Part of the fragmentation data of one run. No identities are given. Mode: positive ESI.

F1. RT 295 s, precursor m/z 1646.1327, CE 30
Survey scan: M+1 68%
mz,intensity
86.0966,83
125.0002,33
184.0734,999
304.2068,84
758.5687,33
759.5717,38
808.5851,162

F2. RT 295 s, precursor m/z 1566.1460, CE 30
mz,intensity
86.0964,114
124.9999,61
184.0733,999
758.5687,95
808.5847,91
1566.1475,44

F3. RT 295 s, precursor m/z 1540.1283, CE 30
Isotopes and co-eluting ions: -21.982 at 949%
mz,intensity
86.0965,127
124.9999,64
146.9820,40
184.0733,999
758.5692,79
782.5669,94
1540.1285,54

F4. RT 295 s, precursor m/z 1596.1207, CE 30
mz,intensity
86.0964,82
124.9998,40
184.0733,999
185.0772,59
758.5679,135
759.5724,126

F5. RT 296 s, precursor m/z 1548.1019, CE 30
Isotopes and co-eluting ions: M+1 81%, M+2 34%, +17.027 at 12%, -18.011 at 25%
mz,intensity
86.0965,115
125.0003,48
184.0734,999
758.5709,111

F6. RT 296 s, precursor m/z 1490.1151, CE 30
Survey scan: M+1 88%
mz,intensity
86.0965,96
125.0000,50
184.0734,999
732.5543,110
758.5694,109
1490.1147,81

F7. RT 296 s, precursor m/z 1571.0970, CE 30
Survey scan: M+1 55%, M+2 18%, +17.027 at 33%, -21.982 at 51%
mz,intensity
86.0965,82
124.9999,33
184.0734,999
185.0767,122
186.0782,38
758.5721,93
759.5717,102

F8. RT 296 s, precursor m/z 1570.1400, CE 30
mz,intensity
86.0965,120
125.0000,60
184.0734,999
185.0770,118
186.0781,65
758.5692,89

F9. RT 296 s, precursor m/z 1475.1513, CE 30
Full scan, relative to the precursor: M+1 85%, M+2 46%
mz,intensity
86.0965,101
125.0000,59
184.0734,999
717.5873,48
758.5690,70
1475.1515,32

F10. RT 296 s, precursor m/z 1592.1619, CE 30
mz,intensity
86.0965,109
124.9997,65
184.0734,999
758.5693,96
834.6015,93
1592.1656,51

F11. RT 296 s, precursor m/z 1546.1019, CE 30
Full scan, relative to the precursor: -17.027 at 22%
mz,intensity
86.0965,92
124.9998,51
184.0735,999
304.2024,35
758.5682,205

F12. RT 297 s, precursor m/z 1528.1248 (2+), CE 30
mz,intensity
86.0965,362
146.9819,224
184.0735,999
198.0888,126
478.3284,112
502.3284,273
597.4842,158
721.4697,107
758.5685,123
780.5498,296

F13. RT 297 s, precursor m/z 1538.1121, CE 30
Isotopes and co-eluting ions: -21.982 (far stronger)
mz,intensity
86.0965,286
95.0855,57
146.9818,637
184.0731,55
198.0891,57
575.5038,177
597.4853,527
721.4774,300
780.5511,999
1538.1136,119

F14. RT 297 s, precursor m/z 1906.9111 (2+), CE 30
mz,intensity
86.0965,160
146.9820,118
184.0734,999
597.4847,129
721.4744,88
758.5679,155
759.5759,68
780.5516,172
1516.1245,92
1517.1222,89

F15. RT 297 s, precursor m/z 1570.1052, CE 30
mz,intensity
86.0965,112
125.0000,38
184.0734,999
185.0769,112
186.0775,54
758.5693,113

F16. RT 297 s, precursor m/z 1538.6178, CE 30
mz,intensity
86.0965,341
146.9818,740
184.0733,58
575.5031,190
597.4852,537
598.4889,107
721.4775,359
722.4827,61
780.5512,999
781.5556,224

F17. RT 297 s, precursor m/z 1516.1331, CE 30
mz,intensity
86.0965,93
124.9999,49
184.0734,999
758.5691,227
1516.1329,64

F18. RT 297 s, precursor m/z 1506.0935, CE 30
mz,intensity
86.0966,73
124.9998,41
184.0735,999
185.0770,46
758.5690,135
759.5733,110

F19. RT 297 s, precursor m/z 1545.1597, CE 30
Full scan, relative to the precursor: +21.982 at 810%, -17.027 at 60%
mz,intensity
86.0965,140
124.9998,67
184.0734,999
185.0769,171
186.0778,60
759.5733,51
760.5765,43
785.5866,48
786.5887,47
1545.1526,83

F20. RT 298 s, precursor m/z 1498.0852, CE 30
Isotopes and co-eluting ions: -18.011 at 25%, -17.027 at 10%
mz,intensity
86.0963,76
124.9998,40
184.0734,999
185.0765,62
758.5697,132
759.5724,127

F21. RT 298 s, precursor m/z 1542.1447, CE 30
mz,intensity
86.0964,108
124.9998,56
184.0733,999
758.5690,108
784.5845,105
1542.1464,66

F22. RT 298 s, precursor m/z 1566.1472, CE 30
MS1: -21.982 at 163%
mz,intensity
86.0965,115
125.0000,57
184.0734,999
758.5696,74
808.5853,83
1566.1510,46

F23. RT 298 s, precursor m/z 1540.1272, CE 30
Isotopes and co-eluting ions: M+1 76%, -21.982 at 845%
mz,intensity
86.0964,145
124.9998,55
146.9818,80
184.0734,999
758.5691,103
780.5510,49
781.5553,71
782.5667,143
1540.1293,94

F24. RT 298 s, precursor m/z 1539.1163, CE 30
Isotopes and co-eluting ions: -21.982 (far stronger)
mz,intensity
86.0965,467
146.9818,999
575.5047,155
597.4855,550
598.4877,344
721.4781,317
722.4830,256
780.5522,852
781.5551,790
1539.1152,208

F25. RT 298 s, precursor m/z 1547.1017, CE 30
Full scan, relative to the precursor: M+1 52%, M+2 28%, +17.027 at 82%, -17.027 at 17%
mz,intensity
86.0965,118
124.9997,50
146.9818,45
184.0734,999
185.0769,144
186.0781,54
758.5694,90
759.5711,84
807.5771,31

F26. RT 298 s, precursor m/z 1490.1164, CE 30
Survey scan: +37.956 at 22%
mz,intensity
86.0965,103
125.0000,60
184.0734,999
732.5553,146
758.5695,131
1490.1185,94

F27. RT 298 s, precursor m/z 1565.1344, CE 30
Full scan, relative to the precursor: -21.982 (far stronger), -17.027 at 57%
mz,intensity
86.0966,450
146.9817,999
184.0730,225
597.4851,302
623.5019,269
624.5053,194
780.5511,418
781.5572,346
806.5663,372
807.5734,328

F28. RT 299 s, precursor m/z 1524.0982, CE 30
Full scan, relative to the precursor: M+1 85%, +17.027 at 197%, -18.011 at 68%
mz,intensity
86.0965,83
124.9998,37
184.0734,999
784.5860,189

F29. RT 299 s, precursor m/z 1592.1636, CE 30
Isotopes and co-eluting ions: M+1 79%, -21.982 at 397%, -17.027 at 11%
mz,intensity
86.0965,162
124.9999,64
146.9820,49
184.0734,999
758.5643,32
784.5862,62
807.5715,32
808.5816,86
834.5977,33
1592.1597,58

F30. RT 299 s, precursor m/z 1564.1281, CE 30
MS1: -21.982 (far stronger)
mz,intensity
86.0965,591
146.9818,989
184.0741,208
597.4855,441
623.4983,388
721.4774,239
747.4929,293
780.5518,999
806.5663,968
1564.1302,208

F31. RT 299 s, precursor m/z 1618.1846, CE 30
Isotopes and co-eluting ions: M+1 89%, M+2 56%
mz,intensity
86.0965,129
124.9998,74
184.0734,999
784.5834,93
834.6023,92
1618.1718,35

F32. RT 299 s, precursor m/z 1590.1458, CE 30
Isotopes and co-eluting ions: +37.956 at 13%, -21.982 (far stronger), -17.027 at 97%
mz,intensity
81.0699,44
86.0965,201
146.9818,482
184.0738,113
304.2124,42
601.5219,102
623.5007,402
747.4928,264
806.5673,999
1590.1426,88

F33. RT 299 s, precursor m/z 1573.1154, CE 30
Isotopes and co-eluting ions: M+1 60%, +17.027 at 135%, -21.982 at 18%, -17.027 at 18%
mz,intensity
86.0965,97
125.0000,47
184.0735,999
185.0768,142
186.0781,69
304.2041,34
784.5845,47
785.5844,53
787.5934,35

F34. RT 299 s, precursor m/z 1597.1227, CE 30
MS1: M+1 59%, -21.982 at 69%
mz,intensity
86.0964,178
124.9998,37
184.0733,999
185.0765,37
304.1985,156
712.5520,47
785.5891,56
1157.7931,32
1542.8226,34

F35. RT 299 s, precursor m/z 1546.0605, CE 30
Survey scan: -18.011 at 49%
mz,intensity
86.0965,166
124.9999,59
146.9818,178
184.0734,999
185.0770,145
186.0772,55
601.5143,43
623.5010,129
747.4916,70
806.5673,252

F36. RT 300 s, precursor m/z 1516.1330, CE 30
mz,intensity
86.0965,90
124.9998,39
184.0734,999
732.5532,59
758.5693,81
784.5834,57
1516.1317,58

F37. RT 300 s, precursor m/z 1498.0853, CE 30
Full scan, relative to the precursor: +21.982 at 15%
mz,intensity
86.0966,80
124.9996,36
184.0734,999
304.2111,38
758.5690,213

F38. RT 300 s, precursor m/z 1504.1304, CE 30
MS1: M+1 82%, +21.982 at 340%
mz,intensity
86.0966,113
125.0000,56
184.0735,999
720.5544,95
784.5867,111
1504.1294,75

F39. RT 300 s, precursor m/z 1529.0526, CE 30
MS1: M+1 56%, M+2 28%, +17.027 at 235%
mz,intensity
86.0967,208
91.0541,105
95.0856,96
184.0734,999
185.0768,95
304.2141,257
313.2742,399
314.2758,93
599.5029,924
600.5087,821

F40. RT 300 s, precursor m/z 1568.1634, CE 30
mz,intensity
86.0964,112
124.9998,59
184.0733,999
185.0767,61
784.5849,156
785.5880,156

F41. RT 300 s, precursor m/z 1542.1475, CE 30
mz,intensity
86.0965,116
124.9999,61
184.0734,999
758.5688,79
784.5858,83
1542.1453,52

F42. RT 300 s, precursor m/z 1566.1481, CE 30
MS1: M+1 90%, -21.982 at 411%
mz,intensity
86.0964,134
124.9998,54
146.9817,38
184.0734,999
782.5701,88
784.5850,90
1566.1422,62

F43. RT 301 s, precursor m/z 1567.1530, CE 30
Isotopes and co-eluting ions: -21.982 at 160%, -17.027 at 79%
mz,intensity
86.0965,145
125.0001,59
184.0733,999
185.0768,57
782.5695,45
783.5745,60
784.5833,53
785.5875,65
1567.1498,70

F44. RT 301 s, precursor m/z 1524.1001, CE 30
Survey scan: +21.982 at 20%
mz,intensity
86.0965,90
124.9999,49
184.0734,999
784.5867,182

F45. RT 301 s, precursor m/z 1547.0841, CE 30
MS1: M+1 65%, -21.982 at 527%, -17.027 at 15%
mz,intensity
86.0965,409
146.9818,623
184.0734,999
185.0776,131
623.5011,339
624.5076,221
747.4937,163
748.4974,167
806.5673,526
807.5709,559

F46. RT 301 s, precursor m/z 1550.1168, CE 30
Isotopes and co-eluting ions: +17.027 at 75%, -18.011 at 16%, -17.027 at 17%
mz,intensity
86.0965,82
124.9999,39
184.0733,999
784.5851,246

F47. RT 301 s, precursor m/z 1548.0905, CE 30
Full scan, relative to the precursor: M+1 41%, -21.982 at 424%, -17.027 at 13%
mz,intensity
86.0965,263
146.9814,394
184.0734,999
304.2291,70
623.4984,148
624.4999,156
748.4935,74
806.5666,253
807.5692,450
808.5720,347

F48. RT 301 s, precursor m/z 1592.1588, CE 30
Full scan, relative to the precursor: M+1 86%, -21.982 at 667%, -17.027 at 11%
mz,intensity
86.0966,143
124.9999,69
146.9816,65
184.0735,999
784.5849,100
806.5642,41
807.5693,64
808.5811,118
1592.1641,62

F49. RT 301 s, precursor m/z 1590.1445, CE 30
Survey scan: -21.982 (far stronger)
mz,intensity
71.0728,58
86.0965,270
146.9818,527
184.0732,73
304.2194,77
601.5185,158
623.5013,491
747.4958,285
806.5670,999
1590.1556,99

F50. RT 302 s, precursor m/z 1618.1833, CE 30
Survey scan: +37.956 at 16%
mz,intensity
86.0965,118
125.0000,52
184.0734,999
185.0774,52
784.5832,64
785.5884,55
834.6008,49
835.6000,58

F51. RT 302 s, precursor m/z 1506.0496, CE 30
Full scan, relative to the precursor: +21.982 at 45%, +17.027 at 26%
mz,intensity
81.0701,56
86.0965,131
95.0855,70
125.0004,55
184.0734,999
185.0770,114
304.2134,61
313.2734,74
599.5024,266
625.5188,347

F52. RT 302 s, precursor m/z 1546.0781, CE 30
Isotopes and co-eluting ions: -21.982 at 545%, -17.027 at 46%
mz,intensity
86.0964,226
146.9818,249
184.0735,999
185.0770,165
186.0779,53
597.4838,69
623.4980,128
747.4933,121
780.5495,195
806.5656,507

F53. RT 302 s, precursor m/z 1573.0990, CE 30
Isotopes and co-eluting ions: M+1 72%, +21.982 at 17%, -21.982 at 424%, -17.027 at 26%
mz,intensity
86.0964,308
146.9818,549
184.0734,999
185.0760,132
623.4990,250
624.5023,162
747.4985,170
748.4928,148
806.5668,630
807.5709,456

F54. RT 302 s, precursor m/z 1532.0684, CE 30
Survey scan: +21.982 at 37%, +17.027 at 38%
mz,intensity
81.0700,76
83.0855,51
91.0543,51
93.0698,50
95.0856,102
119.0854,52
184.0734,374
304.2087,48
339.2896,185
625.5190,999

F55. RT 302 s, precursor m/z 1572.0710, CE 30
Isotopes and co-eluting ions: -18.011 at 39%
mz,intensity
86.0965,194
146.9819,290
184.0734,999
185.0772,197
186.0785,87
601.5187,75
623.5008,214
747.4931,157
786.5911,85
806.5672,509

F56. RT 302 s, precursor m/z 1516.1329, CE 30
mz,intensity
86.0965,106
124.9999,51
184.0734,999
758.5691,123
784.5882,41
1516.1327,48

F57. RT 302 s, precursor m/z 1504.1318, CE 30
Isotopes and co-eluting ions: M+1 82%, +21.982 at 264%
mz,intensity
86.0965,114
124.9999,46
184.0734,999
304.2261,53
720.5523,86
784.5889,101
1504.1257,72

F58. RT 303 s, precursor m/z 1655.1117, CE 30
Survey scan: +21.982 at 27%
mz,intensity
81.0697,48
91.0542,51
95.0855,98
119.0856,40
184.0730,40
304.2245,59
339.2899,237
625.4059,44
625.5189,999
712.6709,35

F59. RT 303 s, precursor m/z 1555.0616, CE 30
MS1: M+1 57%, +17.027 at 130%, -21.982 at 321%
mz,intensity
120.9663,498
164.0083,567
184.0734,740
339.2900,273
625.5183,762
626.5237,734
647.5001,522
648.5042,521
788.5203,969
789.5241,999

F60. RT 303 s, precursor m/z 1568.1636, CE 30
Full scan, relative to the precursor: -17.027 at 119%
mz,intensity
86.0964,92
124.9999,45
184.0734,999
784.5845,138
1568.1639,35

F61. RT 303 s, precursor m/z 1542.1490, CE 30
mz,intensity
86.0965,114
124.9999,57
184.0734,999
758.5696,85
784.5849,85
1542.1440,46

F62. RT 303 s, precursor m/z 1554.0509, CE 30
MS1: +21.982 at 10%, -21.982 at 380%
mz,intensity
86.0964,117
120.9660,254
164.0084,301
184.0734,875
185.0770,116
339.2894,171
625.5196,578
647.5005,575
745.4764,203
788.5204,999

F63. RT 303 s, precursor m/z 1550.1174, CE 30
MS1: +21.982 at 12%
mz,intensity
86.0965,88
124.9998,46
184.0734,999
766.5733,46
784.5851,192

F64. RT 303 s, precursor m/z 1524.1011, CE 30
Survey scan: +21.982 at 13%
mz,intensity
86.0965,104
124.9999,56
184.0734,999
758.5693,158
766.5756,43

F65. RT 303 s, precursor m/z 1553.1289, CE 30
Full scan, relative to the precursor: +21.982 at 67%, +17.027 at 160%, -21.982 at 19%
mz,intensity
86.0965,117
124.9998,59
184.0734,999
185.0771,159
186.0777,47
785.5935,62
786.5903,82

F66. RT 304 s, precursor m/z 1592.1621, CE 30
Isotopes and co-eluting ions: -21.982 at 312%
mz,intensity
86.0964,100
124.9998,45
184.0734,999
304.2222,32
784.5829,77
808.5848,95
1592.1599,49

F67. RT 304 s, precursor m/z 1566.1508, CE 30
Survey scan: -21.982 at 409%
mz,intensity
86.0965,148
124.9998,66
184.0734,999
304.1951,45
758.5652,54
782.5681,42
784.5787,49

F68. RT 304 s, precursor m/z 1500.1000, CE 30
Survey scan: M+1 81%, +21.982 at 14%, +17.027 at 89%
mz,intensity
86.0963,74
124.9997,45
184.0735,999
304.2151,55
784.5850,220

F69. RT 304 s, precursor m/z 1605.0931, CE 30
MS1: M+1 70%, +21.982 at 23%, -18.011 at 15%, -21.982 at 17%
mz,intensity
95.0859,192
122.4814,200
184.0741,955
304.2093,877
570.8682,181
575.5032,999
625.5171,907
626.5261,523
710.7562,257
1251.4409,198

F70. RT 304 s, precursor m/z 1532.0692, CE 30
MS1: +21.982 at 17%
mz,intensity
81.0700,43
86.0965,103
91.0544,36
93.0699,34
95.0856,50
125.0000,57
184.0734,999
339.2893,156
625.5188,709
766.5720,247

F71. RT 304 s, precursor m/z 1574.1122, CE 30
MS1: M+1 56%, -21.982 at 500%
mz,intensity
86.0965,186
146.9817,153
184.0735,999
304.2250,44
623.4973,61
624.4995,79
766.5806,70
806.5663,109
807.5702,170
808.5812,244

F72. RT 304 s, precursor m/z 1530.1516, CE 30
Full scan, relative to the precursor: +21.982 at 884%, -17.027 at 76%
mz,intensity
86.0965,82
125.0001,45
184.0734,999
304.2138,32
746.5720,97
784.5826,122
1530.1428,67

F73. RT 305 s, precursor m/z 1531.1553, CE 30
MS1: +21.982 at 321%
mz,intensity
86.0964,108
125.0000,52
184.0734,999
185.0770,58
746.5683,66
747.5757,52
784.5883,58
785.5894,68
1531.1582,75

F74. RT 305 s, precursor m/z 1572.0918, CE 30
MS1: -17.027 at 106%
mz,intensity
86.0964,349
124.9999,78
146.9818,395
184.0734,999
185.0769,175
186.0782,87
601.5172,75
623.5008,388
747.4928,201
806.5673,646

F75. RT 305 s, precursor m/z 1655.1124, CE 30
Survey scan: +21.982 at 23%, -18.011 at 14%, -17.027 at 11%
mz,intensity
81.0704,72
95.0859,71
105.0698,78
184.0738,287
304.1951,244
339.2894,350
340.2904,104
625.5178,999
626.5209,711
712.7785,65

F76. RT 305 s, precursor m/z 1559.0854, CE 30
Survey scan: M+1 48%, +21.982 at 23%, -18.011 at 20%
mz,intensity
86.0966,84
184.0735,999
185.0769,56
625.5185,144
626.5212,106
651.5349,187
652.5414,150
766.5691,54
767.5776,53
792.5750,59

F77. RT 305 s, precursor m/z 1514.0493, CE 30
mz,intensity
86.0963,95
125.0000,51
184.0735,999
185.0767,68
339.2906,90
364.2605,82
385.2740,201
625.5193,356
747.5696,58
766.5708,113

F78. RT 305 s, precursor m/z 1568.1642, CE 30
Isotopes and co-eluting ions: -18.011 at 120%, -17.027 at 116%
mz,intensity
86.0964,104
124.9998,56
184.0733,999
185.0766,66
784.5847,116
785.5878,124

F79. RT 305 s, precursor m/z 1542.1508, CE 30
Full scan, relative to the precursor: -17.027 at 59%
mz,intensity
86.0965,103
125.0000,52
184.0734,999
758.5691,76
784.5843,82
1542.1438,47

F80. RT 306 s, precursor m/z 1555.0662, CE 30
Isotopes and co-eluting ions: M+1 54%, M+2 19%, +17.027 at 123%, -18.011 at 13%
mz,intensity
86.0964,242
120.9662,180
146.9814,335
164.0088,154
184.0735,999
625.5190,210
626.5226,189
647.4987,180
788.5282,394
789.5380,407

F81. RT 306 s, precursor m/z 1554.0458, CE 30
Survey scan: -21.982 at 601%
mz,intensity
86.0964,156
146.9816,108
184.0733,999
185.0768,175
186.0778,84
625.5189,118
647.5032,101
729.4805,84
788.5313,213
806.5630,91

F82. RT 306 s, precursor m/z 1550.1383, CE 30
mz,intensity
86.0965,113
124.9999,56
184.0734,999
766.5743,85
784.5851,154
1550.1534,43

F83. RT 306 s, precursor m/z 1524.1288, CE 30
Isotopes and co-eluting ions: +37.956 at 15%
mz,intensity
86.0964,100
124.9999,54
184.0734,999
758.5693,130
766.5743,76
1524.1339,34

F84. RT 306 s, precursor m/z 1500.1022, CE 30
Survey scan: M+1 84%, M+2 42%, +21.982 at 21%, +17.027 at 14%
mz,intensity
86.0965,104
125.0001,47
184.0734,999
185.0771,72
784.5849,76
785.5910,78

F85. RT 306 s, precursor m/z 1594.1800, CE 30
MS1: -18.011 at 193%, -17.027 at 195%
mz,intensity
86.0964,138
124.9997,57
184.0734,999
784.5856,69
810.6039,71
1594.1600,44

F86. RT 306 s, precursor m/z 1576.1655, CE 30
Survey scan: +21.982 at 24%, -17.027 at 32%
mz,intensity
86.0964,110
124.9999,58
184.0733,999
185.0768,59
784.5844,56
785.5882,52
792.5889,39
793.5925,37

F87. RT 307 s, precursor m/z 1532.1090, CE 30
mz,intensity
86.0964,103
124.9998,50
184.0734,999
185.0768,71
625.5176,39
626.5209,38
766.5735,72
767.5771,71
785.5900,34

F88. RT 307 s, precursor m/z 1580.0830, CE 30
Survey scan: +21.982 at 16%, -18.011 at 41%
mz,intensity
86.0965,133
95.0854,60
124.9997,59
184.0734,999
185.0769,90
304.2212,65
339.2896,155
625.5185,574
766.5542,64
784.5788,59

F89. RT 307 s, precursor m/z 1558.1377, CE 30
mz,intensity
86.0965,125
124.9999,61
184.0733,999
651.5296,36
766.5743,92
792.5909,101
1558.1603,30

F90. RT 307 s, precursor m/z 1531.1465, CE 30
mz,intensity
86.0965,117
124.9999,65
184.0734,999
185.0776,78
575.5037,183
576.5060,164
746.5670,52
784.5818,63
785.5872,61
1531.1581,62

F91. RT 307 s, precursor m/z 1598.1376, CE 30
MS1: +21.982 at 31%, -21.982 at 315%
mz,intensity
86.0964,95
125.0001,31
146.9818,60
184.0735,999
185.0768,32
304.2099,90
784.5822,161
785.5831,156
806.5637,78
807.5729,31

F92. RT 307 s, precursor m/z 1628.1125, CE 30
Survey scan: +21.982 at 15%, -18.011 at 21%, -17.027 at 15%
mz,intensity
81.0698,96
83.0856,33
85.1013,32
93.0701,60
95.0855,91
109.1012,35
184.0730,88
304.2184,68
629.5503,999
814.5573,36

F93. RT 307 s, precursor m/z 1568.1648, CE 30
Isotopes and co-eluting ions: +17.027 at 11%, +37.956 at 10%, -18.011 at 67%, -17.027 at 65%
mz,intensity
86.0964,97
124.9998,50
184.0733,999
784.5847,242
1568.1664,60

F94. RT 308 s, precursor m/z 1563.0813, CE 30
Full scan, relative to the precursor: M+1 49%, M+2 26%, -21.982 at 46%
mz,intensity
86.0962,171
91.0541,123
95.0849,120
184.0737,999
186.1162,120
304.2249,407
364.2622,160
385.2724,655
386.2775,181
1307.6700,119

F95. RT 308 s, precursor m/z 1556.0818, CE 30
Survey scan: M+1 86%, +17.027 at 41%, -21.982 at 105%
mz,intensity
81.0700,82
86.0963,82
95.0855,117
109.1013,55
121.1014,32
184.0733,567
304.2022,81
601.5183,999
629.5435,75
784.5887,55

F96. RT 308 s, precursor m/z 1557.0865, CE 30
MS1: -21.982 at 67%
mz,intensity
81.0698,178
83.0854,78
86.0962,110
95.0854,145
109.1011,99
121.1012,78
184.0735,805
304.2014,91
601.5185,999
602.5222,803

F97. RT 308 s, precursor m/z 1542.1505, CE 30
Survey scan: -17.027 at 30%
mz,intensity
86.0965,114
124.9999,70
184.0734,999
304.2110,52
758.5634,58
784.5792,53
1542.1593,56

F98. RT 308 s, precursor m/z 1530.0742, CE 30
mz,intensity
81.0699,44
86.0965,150
95.0855,44
184.0733,999
304.1958,88
575.5037,365
601.5184,165
629.5449,38
784.5744,47
788.5344,37

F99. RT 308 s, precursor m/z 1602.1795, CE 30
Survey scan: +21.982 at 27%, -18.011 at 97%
mz,intensity
86.0965,123
124.9997,66
184.0733,999
185.0768,63
304.2251,46
792.5807,36
810.5945,48
811.5986,42

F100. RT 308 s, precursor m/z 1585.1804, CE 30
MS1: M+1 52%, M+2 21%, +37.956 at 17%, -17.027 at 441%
mz,intensity
86.0965,99
125.0003,53
184.0734,999
185.0769,67
792.5867,100
793.5959,99
1585.1643,43

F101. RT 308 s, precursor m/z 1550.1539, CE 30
mz,intensity
86.0965,93
125.0001,53
184.0733,999
304.1991,30
758.5694,47
766.5734,66
784.5839,104
792.5808,34
1550.1411,62

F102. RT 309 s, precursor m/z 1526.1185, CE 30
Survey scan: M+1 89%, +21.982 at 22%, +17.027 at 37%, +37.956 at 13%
mz,intensity
86.0964,89
125.0001,44
184.0734,999
784.5856,179

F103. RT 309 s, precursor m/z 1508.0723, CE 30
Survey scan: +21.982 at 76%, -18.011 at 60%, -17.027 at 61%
mz,intensity
86.0965,113
120.9660,49
124.9996,55
184.0733,999
304.2163,110
339.2889,42
601.5210,278
625.5209,275
766.5535,54
792.5835,49

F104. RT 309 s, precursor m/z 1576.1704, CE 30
mz,intensity
86.0964,112
124.9999,56
184.0734,999
185.0773,55
784.5872,65
785.5909,57
792.5933,49
793.5920,58

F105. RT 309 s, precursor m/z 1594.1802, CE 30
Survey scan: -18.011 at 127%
mz,intensity
86.0965,112
124.9997,61
184.0734,999
784.5836,133
810.5992,133
1594.1689,65

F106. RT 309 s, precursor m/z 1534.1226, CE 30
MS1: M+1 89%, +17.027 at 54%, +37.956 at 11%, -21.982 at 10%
mz,intensity
86.0965,105
124.9999,60
184.0734,999
304.2032,37
651.5323,32
792.5936,109

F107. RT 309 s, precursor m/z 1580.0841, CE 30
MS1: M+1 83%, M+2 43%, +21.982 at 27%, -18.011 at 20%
mz,intensity
86.0964,135
124.9998,65
184.0734,999
185.0772,97
207.9982,41
304.2166,39
601.5201,96
625.5203,86
769.5899,38

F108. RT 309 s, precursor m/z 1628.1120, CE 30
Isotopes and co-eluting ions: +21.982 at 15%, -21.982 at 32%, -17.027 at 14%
mz,intensity
81.0701,70
93.0693,70
146.9814,84
184.0736,714
304.2222,282
369.3447,74
629.5506,992
630.5532,999
713.3977,67
814.5701,69

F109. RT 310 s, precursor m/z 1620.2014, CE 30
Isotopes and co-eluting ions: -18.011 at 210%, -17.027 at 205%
mz,intensity
86.0964,110
124.9996,65
184.0734,999
304.2174,53
810.6019,206

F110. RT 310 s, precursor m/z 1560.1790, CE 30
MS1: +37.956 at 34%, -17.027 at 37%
mz,intensity
86.0965,124
125.0000,68
184.0735,999
768.5889,105
792.5920,57
1560.1893,30

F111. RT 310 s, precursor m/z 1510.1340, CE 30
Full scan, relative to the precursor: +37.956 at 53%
mz,intensity
86.0964,106
124.9998,56
184.0734,999
185.0768,59
768.5896,67
769.5949,85

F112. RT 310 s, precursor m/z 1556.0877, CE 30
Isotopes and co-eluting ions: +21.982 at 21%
mz,intensity
81.0699,95
86.0965,100
95.0855,101
146.9819,90
184.0735,633
185.0767,56
304.1999,70
601.5191,999
629.5441,54
814.5670,94

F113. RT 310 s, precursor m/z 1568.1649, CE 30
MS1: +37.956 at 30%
mz,intensity
86.0965,110
124.9999,61
184.0734,999
304.2171,31
784.5850,107
810.5916,30
1568.1617,49

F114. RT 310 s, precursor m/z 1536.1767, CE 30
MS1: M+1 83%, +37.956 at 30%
mz,intensity
86.0965,87
125.0000,51
184.0734,999
768.5902,168
1536.1803,40

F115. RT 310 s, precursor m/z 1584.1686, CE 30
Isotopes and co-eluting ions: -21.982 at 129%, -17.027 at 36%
mz,intensity
86.0966,109
124.9996,58
184.0734,999
792.5895,153
810.5977,53

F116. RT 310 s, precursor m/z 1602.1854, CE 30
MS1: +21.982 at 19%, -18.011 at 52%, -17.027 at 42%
mz,intensity
86.0965,144
124.9999,65
184.0733,999
304.2018,32
792.5850,95
810.5975,93

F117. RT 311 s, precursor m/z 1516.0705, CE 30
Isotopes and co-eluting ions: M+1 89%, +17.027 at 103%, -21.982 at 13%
mz,intensity
81.0701,52
125.0004,47
184.0734,999
185.0765,49
304.2254,77
385.2745,127
390.2758,45
601.5203,241
710.7518,40
742.5771,50

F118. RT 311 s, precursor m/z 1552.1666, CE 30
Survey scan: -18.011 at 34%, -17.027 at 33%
mz,intensity
86.0964,104
124.9999,54
184.0733,999
742.5748,55
768.5892,118
784.5851,57
810.6055,94
1552.1669,77

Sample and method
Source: Homo sapiens
Instrument: Thermo Q Exactive HF hybrid Orbitrap
Material: iPSC-derived cardiomyocytes
Method: reversed phase C18, positive mode
Genotype: HADHA knockout
Treatment: fatty acid supplementation
Time: 6 days
Mass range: highmz
Study: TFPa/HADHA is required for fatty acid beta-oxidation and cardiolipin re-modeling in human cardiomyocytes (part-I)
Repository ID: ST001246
